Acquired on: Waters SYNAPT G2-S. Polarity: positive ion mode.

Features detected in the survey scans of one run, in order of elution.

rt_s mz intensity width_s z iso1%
274 147.118 7.8e3 17 - -
274 197.081 7.3e3 32 - -
274 253.142 5.1e3 17 - -
274 175.112 4.9e3 17 - -
274 409.183 3.8e3 12 - -
274 223.073 3.4e3 20 - -
279 409.111 3.7e4 17 - -
279 193.087 2.6e4 17 - -
279 233.079 1.5e4 17 - -
279 165.091 1.3e4 17 - -
279 151.076 1.2e4 17 - -
279 227.126 3.8e3 28 - -
282 450.174 5.3e3 20 - -
282 235.133 4.8e3 25 - -
287 369.152 2.4e5 12 1 14
287 311.149 1.6e4 23 - -
287 193.063 1.4e4 12 - -
287 293.138 1.2e4 15 1 18
287 333.131 1.1e4 12 - -
287 391.134 1.1e4 12 - -
287 286.201 7.1e3 32 - -
287 184.057 7.0e3 12 - -
287 533.235 6.1e3 15 - -
287 135.117 5.4e3 15 - -
287 265.143 4.8e3 12 - -
290 328.212 1.1e4 12 - -
294 121.065 7.0e3 20 - -
299 137.988 3.8e3 214 - -
302 330.227 9.7e4 13 - -
302 369.152 3.3e4 16 1 15
307 267.120 6.3e4 16 1 11
307 303.087 3.4e4 13 - -
307 501.099 9.6e3 21 - -
307 209.117 6.8e3 16 - -
307 289.102 3.7e3 16 - -
310 385.146 3.7e3 16 - -
315 195.913 4.0e3 89 - -
315 195.066 3.8e3 15 - -
318 299.200 4.7e3 15 - -
318 533.235 4.7e3 12 - -
